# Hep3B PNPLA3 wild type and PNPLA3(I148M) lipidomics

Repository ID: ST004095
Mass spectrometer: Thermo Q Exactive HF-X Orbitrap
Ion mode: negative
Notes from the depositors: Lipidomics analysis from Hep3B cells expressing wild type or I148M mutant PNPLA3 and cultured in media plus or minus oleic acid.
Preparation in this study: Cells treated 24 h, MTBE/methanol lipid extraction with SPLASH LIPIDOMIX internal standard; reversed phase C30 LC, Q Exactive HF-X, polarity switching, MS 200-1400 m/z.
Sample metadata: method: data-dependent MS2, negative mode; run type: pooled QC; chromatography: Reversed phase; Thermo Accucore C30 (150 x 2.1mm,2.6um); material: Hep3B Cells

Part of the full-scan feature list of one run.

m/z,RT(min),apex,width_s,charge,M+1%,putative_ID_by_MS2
792.553,12.99,2.8e6,6,1,48,
214.640,12.99,3.0e5,16,-,-,
1510.082,12.99,2.9e5,7,1,78,
815.563,13.00,1.6e5,4,-,-,
1027.866,13.01,4.0e5,8,-,-,
749.534,13.01,1.9e5,5,-,-,
1526.111,13.01,1.4e5,7,-,-,
1552.129,13.02,1.9e5,4,1,91,
760.397,13.02,2.5e5,8,-,-,
244.985,13.03,2.6e5,11,-,-,
214.645,13.03,1.8e5,10,-,-,
745.610,13.04,1.9e5,19,1,63,
766.150,13.04,1.5e5,10,-,-,
1029.873,13.04,1.3e5,3,-,-,
766.539,13.05,4.3e7,9,1,48,
1534.083,13.05,7.1e5,7,1,95,
1537.089,13.05,1.8e5,6,-,-,
766.926,13.05,1.3e5,6,-,-,
302.834,13.06,2.1e5,6,-,-,
1557.082,13.07,1.4e5,5,-,-,
773.773,13.07,1.4e5,8,-,-,
1536.090,13.08,3.3e5,7,-,-,
760.358,13.08,1.3e5,3,-,-,
772.755,13.10,2.3e5,9,-,-,
302.824,13.10,1.4e5,7,-,-,
788.544,13.11,2.8e6,16,1,52,
834.527,13.11,3.9e5,10,1,60,
718.531,13.13,1.7e5,3,-,-,
792.553,13.14,3.4e6,6,1,47,PE 40:5; C45H80NO8P [M-H]-
776.551,13.15,4.6e5,8,-,-,
857.610,13.15,4.4e5,25,-,-,
807.585,13.16,1.5e5,15,-,-,
235.926,13.17,5.0e5,2,-,-,
775.550,13.18,8.2e5,9,-,-,PG 36:1; C42H81O10P [M-H]-
815.564,13.18,1.7e5,16,-,-,
858.613,13.18,1.6e5,11,-,-,
777.553,13.18,1.3e5,10,-,-,
814.560,13.20,2.8e5,18,-,-,
770.569,13.21,3.3e5,17,1,37,
833.601,13.21,2.0e5,19,-,-,
856.606,13.22,9.2e5,16,-,-,C47H87NO10P-
898.579,13.23,1.4e5,18,-,-,
235.926,13.27,4.1e5,1,-,-,
742.539,13.29,8.2e6,8,1,46,
810.527,13.29,2.8e5,9,1,52,
730.539,13.31,2.9e5,12,1,62,
235.926,13.35,6.9e5,1,-,-,
249.978,13.35,2.8e5,2,-,-,
802.560,13.36,1.4e5,27,-,-,
889.581,13.40,1.3e6,6,1,52,PI 38:2; C47H87O13P [M-H]-
1277.809,13.41,2.1e5,5,-,-,
755.542,13.42,1.8e5,7,-,-,
1278.812,13.42,1.5e5,5,1,51,
235.926,13.43,3.4e5,1,-,-,
754.539,13.44,3.7e5,8,-,-,PE 37:3; C42H78NO8P [M-H]-
774.544,13.45,6.3e5,7,1,55,
235.926,13.48,1.0e6,1,-,-,
249.978,13.48,3.9e5,1,-,-,
789.613,13.49,1.4e5,13,-,-,
235.926,13.51,4.2e5,1,-,-,
249.978,13.51,1.6e5,1,-,-,
780.555,13.52,2.2e5,8,1,50,
1124.731,13.57,1.9e5,5,1,73,
792.578,13.58,4.3e5,9,1,50,
226.978,13.58,1.7e5,63,-,-,
235.926,13.62,1.0e6,1,-,-,
249.978,13.62,4.6e5,1,-,-,
231.931,13.62,1.8e5,3,-,-,
844.607,13.64,5.7e5,18,1,56,
794.569,13.64,4.3e5,13,1,49,PE 40:4; C45H82NO8P [M-H]-
756.555,13.65,6.2e5,8,1,47,PE 37:2; C42H80NO8P [M-H]-
235.926,13.67,2.8e5,2,-,-,
792.552,13.67,6.9e5,7,1,50,C45H80NO8P [M-H]-
700.529,13.67,2.2e5,8,-,-,
730.539,13.70,1.4e6,9,1,45,PE 35:1; C40H78NO8P [M-H]-
836.542,13.70,1.6e5,8,1,58,C44H80NNaO10P-
768.555,13.71,4.5e6,7,1,51,PE 38:3; C43H80NO8P [M-H]-
818.593,13.71,1.5e6,21,1,52,
1176.762,13.71,1.9e5,6,1,70,
858.614,13.71,1.4e5,19,1,23,
882.623,13.74,2.6e5,18,-,-,
883.626,13.75,1.6e5,18,1,30,
248.960,13.76,4.2e5,62,-,-,
726.544,13.76,1.5e5,9,1,44,
235.926,13.79,2.9e5,1,-,-,
820.596,13.83,2.6e5,21,1,43,
750.544,13.86,7.8e5,7,1,45,
235.926,13.87,3.3e5,1,-,-,
888.624,13.89,1.8e5,5,1,45,
780.555,13.90,5.9e5,6,1,54,
235.926,13.92,3.2e5,2,-,-,
1150.747,13.92,1.8e5,6,-,-,
610.541,13.94,6.0e5,6,1,44,
678.529,13.94,3.1e5,6,1,51,
776.560,13.94,1.3e5,6,1,44,
235.926,14.04,2.8e5,1,-,-,
1235.798,14.05,1.5e5,5,1,74,
790.596,14.05,2.3e5,25,-,-,
235.926,14.07,1.9e5,2,-,-,
235.926,14.13,3.1e5,1,1,7,
794.571,14.15,1.6e6,7,1,51,C45H82NO8P [M-H]-
844.584,14.17,2.5e5,6,1,59,
768.555,14.19,3.0e6,7,1,49,
235.926,14.21,3.3e5,1,-,-,
249.978,14.21,1.3e5,1,-,-,
830.647,14.26,4.4e5,11,1,29,
235.926,14.27,4.8e5,2,-,-,
249.978,14.27,1.6e5,2,-,-,
636.557,14.28,2.0e5,5,1,51,
829.644,14.29,8.2e5,11,-,-,SM 40:2;O2; C45H89N2O6P [M+HCOO]-
804.632,14.30,5.1e5,18,-,-,
756.554,14.30,1.8e5,6,1,46,
803.628,14.32,1.1e6,18,-,-,SM 38:1;O2; C43H87N2O6P [M+HCOO]-
235.926,14.32,5.5e5,1,-,-,
249.978,14.32,2.1e5,2,-,-,
805.634,14.33,1.7e5,10,-,-,
821.589,14.34,4.5e5,7,-,-,
818.569,14.35,1.4e5,5,1,66,
820.586,14.36,8.4e5,7,-,-,PE 42:5; C47H84NO8P [M-H]-
235.926,14.38,3.7e5,2,-,-,
822.592,14.38,1.4e5,7,-,-,
807.595,14.39,1.3e6,11,-,-,
718.539,14.39,4.7e5,6,1,43,
214.621,14.39,1.5e5,8,-,-,
800.625,14.40,1.4e5,5,1,66,
806.591,14.40,2.4e6,11,-,-,
859.626,14.40,2.3e6,13,1,27,
856.663,14.40,1.2e6,12,-,-,
808.598,14.40,3.8e5,8,-,-,
770.570,14.43,5.9e6,6,1,45,PE 38:2; C43H82NO8P [M-H]-
858.623,14.43,4.4e6,13,-,-,C46H88NO8P [M+HCOO]-
855.659,14.43,2.1e6,11,-,-,SM 42:3;O2; C47H91N2O6P [M+HCOO]-
888.624,14.43,1.6e5,6,1,63,
795.638,14.43,1.6e5,9,1,50,
832.607,14.44,7.6e6,25,1,49,
857.666,14.44,3.8e5,10,-,-,
861.632,14.44,1.7e5,10,-,-,
838.558,14.44,1.6e5,6,-,-,
798.602,14.45,1.7e5,11,-,-,
852.657,14.49,1.4e5,6,1,45,
744.555,14.51,1.3e7,8,1,45,
812.542,14.51,2.3e5,9,1,53,
820.586,14.55,1.0e6,7,1,52,PE 42:5; C47H84NO8P [M-H]-
835.617,14.55,2.4e5,25,-,-,
609.557,14.55,1.7e5,17,1,46,
1381.856,14.55,3.7e5,4,1,85,
842.591,14.55,2.5e5,13,-,-,
782.570,14.55,1.7e5,7,1,68,
822.593,14.56,1.8e5,7,1,25,
1194.772,14.60,3.3e5,6,1,77,
235.925,14.61,4.2e5,2,-,-,
900.595,14.61,1.7e5,28,-,-,
249.978,14.61,1.6e5,2,-,-,
829.644,14.72,1.1e6,14,1,51,SM 40:2;O2; C45H89N2O6P [M+HCOO]-
816.576,14.72,1.7e5,16,-,-,
794.570,14.73,9.9e5,7,1,51,PE 40:4; C45H82NO8P [M-H]-
797.594,14.75,1.3e5,15,-,-,
1355.840,14.78,2.6e5,6,1,79,
235.926,14.89,5.7e5,1,-,-,
249.978,14.89,1.9e5,1,-,-,
1178.778,14.98,1.3e6,6,1,71,
235.926,15.04,3.6e5,1,-,-,
770.571,15.06,6.3e5,7,1,49,C43H81NO8P-
843.660,15.07,5.3e5,12,1,56,SM 41:2;O2; C46H91N2O6P [M+HCOO]-
802.576,15.09,2.0e5,7,1,55,
235.926,15.15,3.1e5,1,-,-,
249.978,15.15,1.3e5,1,-,-,
235.926,15.18,3.5e5,1,-,-,
1152.762,15.19,5.0e5,6,1,67,
639.520,15.20,1.4e5,5,1,48,
248.960,15.22,6.4e5,16,-,-,
665.536,15.25,3.7e5,5,1,45,
709.544,15.26,1.7e5,7,-,-,
796.586,15.30,1.5e5,7,-,-,
822.602,15.34,1.6e5,6,1,51,C47H86NO8P [M-H]-
870.668,15.34,1.4e5,6,-,-,
235.926,15.36,2.4e5,1,-,-,
235.926,15.37,3.3e5,1,1,8,
817.645,15.42,1.9e5,19,-,-,SM 39:1;O2; C44H89N2O6P [M+HCOO]-
778.576,15.49,3.5e5,6,1,49,
1178.778,15.49,1.8e5,5,1,68,
235.926,15.50,4.9e5,1,-,-,
249.978,15.50,1.7e5,1,-,-,
1263.830,15.51,1.8e5,5,-,-,
732.576,15.53,2.0e5,6,-,-,
664.589,15.54,2.4e5,6,-,-,
638.573,15.61,2.3e5,5,1,46,
706.561,15.61,1.7e5,6,1,42,
843.660,15.66,2.8e5,15,1,52,SM 41:2;O2; C46H91N2O6P [M+HCOO]-
690.604,15.70,2.2e6,5,1,47,
758.592,15.70,1.3e6,5,1,51,
680.575,15.70,1.7e5,5,-,-,
644.598,15.70,1.4e5,5,1,45,
854.673,15.73,9.2e5,6,1,57,
235.926,15.74,3.1e5,1,-,-,
925.663,15.75,3.0e5,12,-,-,C49H95N2NaO10P-
638.573,15.76,2.5e5,5,1,47,
706.560,15.77,1.6e5,5,1,53,
857.675,15.77,8.0e6,12,1,54,SM 42:2;O2; C47H93N2O6P [M+HCOO]-
797.654,15.77,5.2e5,12,1,54,C46H91N2O6P [M-H]-
926.666,15.78,1.6e5,12,-,-,
235.926,15.78,3.4e5,1,-,-,
249.978,15.78,1.4e5,1,-,-,
860.684,15.80,2.9e5,12,1,20,
813.597,15.81,1.7e5,40,1,45,
798.602,15.84,1.0e6,7,1,49,PE 40:2; C45H86NO8P [M-H]-
772.586,15.85,8.2e5,6,1,43,PE 38:1; C43H84NO8P [M-H]-
1166.778,15.89,2.1e5,6,1,77,
664.589,15.90,7.5e5,5,1,50,
732.576,15.90,5.1e5,5,1,47,
829.661,15.91,3.2e5,5,-,-,
828.657,15.93,6.1e5,6,-,-,
860.639,15.96,2.6e5,26,-,-,
849.620,15.97,2.1e5,6,-,-,
848.617,15.99,3.5e5,6,-,-,
832.663,16.01,1.1e6,16,-,-,
886.654,16.01,2.0e5,18,-,-,
861.642,16.01,1.6e5,23,-,-,
771.638,16.01,1.6e5,13,-,-,
831.660,16.03,2.1e6,16,-,-,
833.666,16.03,3.5e5,16,-,-,
235.926,16.06,3.1e5,1,-,-,
1383.872,16.14,4.0e5,5,1,83,
746.589,16.15,2.7e5,5,1,53,
678.604,16.16,3.8e5,5,1,51,
1196.788,16.19,1.8e5,4,1,74,
822.602,16.20,6.5e5,5,1,58,
854.673,16.20,2.2e5,5,1,45,
1206.809,16.23,1.5e5,5,-,-,
860.692,16.34,1.7e5,11,-,-,
859.686,16.35,4.3e5,13,-,-,
1180.793,16.48,1.1e6,5,1,66,
842.673,16.54,1.7e5,6,1,57,
678.604,16.56,2.6e5,5,1,51,
646.614,16.71,2.6e5,5,-,-,
692.620,16.72,4.5e6,4,1,47,C43H82NO5-
760.607,16.72,2.4e6,5,1,47,
709.610,16.72,2.3e5,5,1,41,
682.591,16.73,4.2e5,5,1,51,
676.625,16.73,2.3e5,4,1,61,
806.602,16.76,1.4e5,7,1,59,
845.675,16.78,6.7e5,16,1,55,SM 41:1;O2; C46H93N2O6P [M+HCOO]-
650.609,16.87,1.5e5,4,1,48,
666.604,16.90,1.2e6,4,1,49,C41H80NO5-
734.592,16.90,7.4e5,5,1,47,
656.575,16.90,1.7e5,4,1,48,
827.637,16.97,1.8e5,6,1,28,
826.633,16.98,3.4e5,6,-,-,
856.688,17.09,1.1e6,5,1,56,
924.676,17.09,2.0e5,4,1,53,
885.707,17.10,2.5e5,14,-,-,SM 44:2;O2; C49H97N2O6P [M+HCOO]-
858.695,17.10,1.9e5,5,-,-,
886.710,17.13,1.5e5,14,-,-,
760.607,17.13,1.2e6,4,1,50,
682.591,17.13,2.6e5,4,1,41,
692.620,17.13,2.0e6,4,1,46,
800.617,17.15,2.8e5,5,1,56,
850.633,17.30,3.8e5,5,1,58,
799.669,17.32,1.8e5,12,-,-,C46H92N2O6P-
859.691,17.33,2.6e6,13,1,55,SM 42:1;O2; C47H95N2O6P [M+HCOO]-
1011.871,17.35,2.0e5,5,1,73,
748.607,17.43,3.6e5,6,-,-,
680.620,17.43,5.0e5,7,1,49,
749.610,17.44,1.6e5,6,1,24,
720.651,17.69,2.2e5,5,1,54,
788.639,17.70,1.5e5,5,1,53,
1037.779,17.85,1.4e5,5,1,70,
678.640,17.90,3.2e5,4,1,44,
711.626,17.90,1.7e5,5,1,45,
694.635,17.91,3.7e6,4,1,46,C43H84NO5-
762.623,17.91,1.7e6,4,1,52,
684.607,17.91,3.5e5,5,1,46,
648.630,17.91,1.9e5,4,1,64,
828.649,18.09,2.8e5,5,1,56,
1395.932,18.31,2.8e5,8,1,83,
1421.948,18.42,2.9e5,8,1,90,
1447.964,18.54,1.8e5,8,1,94,
680.656,18.60,1.8e5,4,1,51,
1371.932,18.66,1.5e5,9,1,78,
722.667,18.68,1.9e5,4,1,57,
1399.955,18.72,1.9e5,9,-,-,
1397.948,18.73,4.9e5,9,1,85,
1423.964,18.81,7.0e5,8,1,90,
1425.971,18.83,3.0e5,8,-,-,
1450.983,18.91,3.8e5,8,-,-,
1449.979,18.92,4.5e5,8,-,-,
1451.986,18.92,1.9e5,8,1,35,
1399.963,19.14,3.1e5,11,1,81,
1425.979,19.19,6.8e5,9,1,86,
226.978,19.20,4.7e5,80,-,-,
1451.995,19.27,6.0e5,9,1,87,
1430.002,19.56,1.3e5,13,-,-,
1428.998,19.57,2.8e5,12,-,-,
1427.994,19.59,3.3e5,12,-,-,
1454.010,19.64,3.1e5,12,1,90,
271.016,19.94,1.3e5,69,-,-,
1403.994,19.95,1.6e5,7,1,90,
1456.026,19.96,3.7e5,6,1,82,
1430.010,19.96,1.9e5,6,1,91,
975.766,19.96,1.7e5,3,1,61,
951.766,20.15,1.5e5,5,1,78,
875.735,20.22,1.6e5,7,1,52,
901.750,20.25,2.3e5,7,1,64,
927.766,20.31,1.4e5,4,1,66,
248.960,20.54,1.4e6,23,1,5,
729.615,20.65,2.1e5,24,1,56,
931.788,20.70,2.7e5,4,-,-,
929.782,20.71,1.2e6,4,1,62,
903.766,20.73,6.5e5,4,1,59,
877.750,20.76,1.9e5,4,1,56,
384.935,21.07,1.4e5,17,-,-,
957.813,21.13,3.9e5,4,1,67,
931.797,21.19,2.5e5,5,1,73,
905.781,21.24,2.1e5,4,1,61,
985.844,21.54,1.6e5,3,1,72,
248.960,21.61,1.5e6,56,-,-,
384.935,21.66,1.6e5,10,-,-,
271.016,21.67,1.3e5,28,1,9,
725.641,21.73,1.5e5,15,-,-,
467.447,21.82,1.7e5,9,-,-,
453.431,21.83,1.6e5,9,-,-,
439.415,21.83,1.3e5,10,1,34,
729.615,21.87,5.7e5,14,1,56,
481.462,21.87,1.8e5,9,1,37,
1027.866,21.87,1.8e5,9,-,-,
495.478,21.87,1.3e5,8,1,40,
745.610,21.88,6.9e5,14,1,54,
509.494,21.89,1.7e5,8,1,37,
1028.869,21.90,1.3e5,14,1,36,
248.960,21.97,1.4e6,70,1,5,
271.016,22.09,1.4e5,69,-,-,
226.978,22.11,3.2e5,186,1,7,
384.935,22.35,2.0e5,136,-,-,
249.978,22.53,1.6e5,2,-,-,
231.931,24.98,1.9e5,184,-,-,
316.948,25.03,1.5e5,5,-,-,
660.709,25.10,1.8e5,1,-,-,
557.834,25.10,1.5e5,2,1,15,
469.781,25.10,1.4e5,2,1,11,
231.931,25.13,3.1e5,5,-,-,
235.926,25.17,8.1e6,2,1,4,
249.978,25.17,3.2e6,2,1,7,
352.853,25.17,1.2e6,2,-,-,
498.784,25.17,1.0e6,2,1,15,
207.931,25.17,9.2e5,2,1,2,
307.856,25.17,5.8e5,4,-,-,
233.930,25.17,5.4e5,2,1,5,
496.788,25.17,2.0e5,4,1,13,
247.983,25.17,1.9e5,2,1,10,
303.913,25.17,1.7e5,2,-,-,
350.858,25.17,1.7e5,4,-,-,
317.965,25.17,1.5e5,2,-,-,
615.711,25.17,1.3e5,4,1,10,
304.914,25.18,2.3e5,17,-,-,
242.943,25.18,1.3e5,24,-,-,
235.926,25.19,8.2e6,1,1,4,
249.978,25.19,2.9e6,1,1,5,
336.859,25.19,1.3e6,3,1,9,
207.931,25.19,1.0e6,1,-,-,
498.784,25.19,9.0e5,1,-,-,
233.930,25.19,5.4e5,1,-,-,
225.897,25.19,4.8e5,1,-,-,
482.789,25.19,4.4e5,2,1,12,
366.905,25.19,2.2e5,4,-,-,
469.781,25.19,1.9e5,3,1,13,
247.983,25.19,1.9e5,1,-,-,
644.714,25.19,1.7e5,4,-,-,
317.965,25.19,1.7e5,1,-,-,
334.863,25.19,1.7e5,3,-,-,
303.913,25.19,1.6e5,1,-,-,
227.894,25.19,1.6e5,1,-,-,
453.786,25.19,1.5e5,4,1,12,
221.983,25.19,1.4e5,2,-,-,
660.709,25.19,1.3e5,2,1,25,
235.926,26.24,1.3e5,2,1,4,
235.926,26.48,3.7e5,1,1,3,
235.926,26.50,4.3e5,1,1,4,
235.926,26.53,8.4e5,1,1,4,
249.978,26.53,1.6e5,1,-,-,
207.931,26.53,1.5e5,1,-,-,
235.926,26.56,6.0e5,1,1,4,
235.926,26.67,3.8e5,1,1,4,
235.926,26.78,5.4e5,1,1,4,
235.926,26.83,5.9e5,1,1,4,
235.926,26.99,3.3e5,1,1,4,
235.926,27.03,3.7e5,1,1,4,
235.926,27.13,1.8e5,1,1,5,
235.926,27.22,1.6e5,1,1,4,
235.926,27.26,3.1e5,1,1,5,
235.926,27.40,1.7e5,1,-,-,
235.926,27.44,1.7e5,1,1,4,
235.926,27.61,2.3e5,1,1,4,
235.926,28.25,1.9e5,1,1,4,
